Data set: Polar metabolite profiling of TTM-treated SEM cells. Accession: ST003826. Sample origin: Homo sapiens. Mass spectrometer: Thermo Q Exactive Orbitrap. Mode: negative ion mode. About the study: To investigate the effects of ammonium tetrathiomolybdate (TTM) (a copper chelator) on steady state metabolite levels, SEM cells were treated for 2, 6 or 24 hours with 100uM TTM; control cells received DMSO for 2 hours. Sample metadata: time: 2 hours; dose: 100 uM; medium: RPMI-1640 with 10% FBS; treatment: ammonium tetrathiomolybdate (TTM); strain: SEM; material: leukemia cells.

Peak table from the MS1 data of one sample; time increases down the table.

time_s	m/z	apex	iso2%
424	435.077	3.2e5	-
424	167.035	3.0e5	-
424	239.140	2.8e5	-
424	151.981	2.6e5	-
424	284.077	2.6e5	-
424	160.061	2.6e5	-
424	157.087	2.5e5	-
426	215.019	2.8e6	-
426	175.024	1.7e6	-
426	363.056	1.1e6	-
426	299.040	9.3e5	-
426	243.014	7.8e5	-
426	214.035	7.7e5	-
426	394.930	6.4e5	-
426	391.088	6.2e5	-
426	257.030	6.1e5	-
426	286.919	6.0e5	-
426	220.082	5.1e5	-
426	276.072	5.0e5	-
426	279.072	4.8e5	-
426	248.077	4.4e5	-
426	346.078	4.4e5	-
426	372.970	4.1e5	-
426	302.051	4.0e5	-
426	273.024	3.7e5	-
426	407.083	3.5e5	-
426	507.079	3.2e5	-
426	403.068	3.0e5	-
426	294.993	2.9e5	-
426	401.072	2.8e5	-
426	371.062	2.7e5	-
426	436.077	2.3e5	-
427	220.046	1.1e6	-
427	221.030	1.0e6	-
427	445.098	8.0e5	-
427	139.999	7.5e5	-
427	187.097	5.2e5	-
427	262.064	5.0e5	-
427	298.002	4.9e5	-
427	232.054	4.8e5	-
427	253.035	4.2e5	-
427	373.078	3.6e5	-
427	172.044	3.5e5	-
427	214.043	3.0e5	-
427	402.104	2.9e5	-
428	171.030	1.6e6	-
428	122.991	1.1e6	-
428	113.024	8.3e5	-
428	812.920	7.6e5	-
428	85.029	6.8e5	-
428	165.019	6.2e5	-
428	427.939	5.8e5	-
428	140.035	4.9e5	-
428	343.030	4.2e5	-
428	625.950	4.1e5	-
428	393.104	3.4e5	-
428	232.082	3.3e5	-
428	243.031	2.6e5	-
429	166.054	1.7e6	-
429	143.035	8.6e5	-
429	201.051	5.3e5	-
429	173.045	3.5e5	-
429	129.038	3.0e5	-
429	169.050	2.4e5	-
430	289.028	3.6e6	-
430	213.040	2.9e6	-
430	349.077	2.5e6	-
430	229.035	1.8e6	-
430	293.068	1.0e6	-
430	363.093	9.5e5	-
430	155.035	7.0e5	-
430	222.061	6.8e5	-
430	264.072	6.6e5	-
430	181.014	4.5e5	-
430	202.072	4.4e5	-
430	212.056	4.2e5	-
430	109.029	4.1e5	-
430	315.035	3.3e5	-
430	409.098	2.3e5	-
430	378.056	2.2e5	-
431	249.042	3.0e6	-
431	288.072	2.1e6	-
431	263.057	1.5e6	-
431	125.024	1.3e6	-
431	269.030	1.3e6	-
431	276.040	1.3e6	-
431	245.077	1.2e6	-
431	184.025	1.0e6	-
431	245.038	7.6e5	-
431	248.045	7.3e5	-
431	246.061	7.3e5	-
431	375.074	6.5e5	-
431	323.078	5.6e5	-
431	303.035	5.5e5	-
431	278.040	5.4e5	-
431	137.024	5.4e5	-
431	261.025	5.3e5	-
431	157.050	5.0e5	-
431	458.901	4.5e5	-
431	320.069	4.3e5	-
431	286.970	4.2e5	-
431	274.025	3.8e5	-
431	188.056	3.5e5	-
431	388.088	3.5e5	-
431	360.093	3.4e5	-
431	196.025	3.4e5	-
431	263.077	3.1e5	-
431	185.986	3.0e5	-
431	294.179	3.0e5	-
431	202.035	2.1e5	-
433	275.021	1.8e6	-
433	242.028	1.6e6	-
433	208.993	9.8e5	-
433	311.007	7.2e5	-
433	151.061	6.0e5	-
433	413.120	3.3e5	-
433	236.077	3.3e5	-
433	322.980	2.9e5	-
433	158.046	2.3e5	-
433	261.072	2.1e5	-
434	178.992	4.5e5	-
435	228.062	1.7e6	-
435	156.078	5.3e5	-
435	81.046	3.6e5	-
435	351.093	2.9e5	-
436	219.042	2.1e6	-
436	90.027	3.9e5	-
436	302.088	3.8e5	-
437	88.988	3.2e5	-
437	218.944	2.8e5	-
438	105.007	7.0e5	-
438	164.986	5.4e5	-
439	105.014	3.1e6	-
439	105.026	2.5e6	-
441	72.993	3.0e6	-
441	190.093	2.3e6	-
441	105.010	1.4e6	-
441	183.041	6.9e5	-
441	164.028	6.8e5	-
441	105.038	5.7e5	-
441	171.102	4.8e5	-
441	118.004	3.3e5	-
442	180.066	1.9e6	-
442	185.056	1.6e6	-
442	219.015	1.1e6	-
442	316.107	6.3e5	-
442	367.015	4.3e5	-
443	211.045	3.4e6	-
443	149.045	2.0e6	-
443	215.067	1.6e6	-
443	166.044	6.7e5	-
443	130.019	6.5e5	-
443	399.023	6.0e5	-
443	91.731	3.7e5	-
444	366.970	8.0e5	-
444	219.010	6.7e5	-
444	219.117	6.1e5	-
444	353.072	5.4e5	-
444	274.056	4.4e5	-
445	219.042	3.6e6	-
445	219.023	3.4e6	-
445	275.013	3.1e6	-
445	449.074	3.1e6	-
445	254.000	2.0e6	-
445	146.975	1.3e6	-
445	296.062	1.1e6	-
445	423.023	7.3e5	-
446	301.037	6.8e5	-
448	187.072	2.6e6	-
448	426.034	1.1e6	-
448	343.014	6.4e5	-
448	332.976	5.9e5	-
448	116.035	4.7e5	-
448	312.968	3.8e5	-
448	337.067	3.8e5	-
449	321.063	1.7e6	-
449	102.019	4.5e5	-
449	178.992	4.2e5	-
449	198.004	2.9e5	-
450	251.040	7.6e5	-
450	222.039	6.3e5	-
450	632.060	3.2e5	-
451	213.040	2.7e6	-
451	287.040	1.8e6	-
451	115.040	6.0e5	-
451	400.036	5.8e5	-
451	419.083	5.5e5	-
451	157.050	4.4e5	-
451	139.003	3.6e5	-
451	428.050	3.4e5	-
452	292.067	1.9e6	-
452	131.015	1.6e6	-
452	616.087	8.7e5	-
452	186.040	8.7e5	-
452	419.034	8.6e5	-
452	401.053	6.0e5	-
452	194.993	5.4e5	-
452	354.067	5.0e5	-
452	318.082	4.7e5	-
452	130.019	4.2e5	-
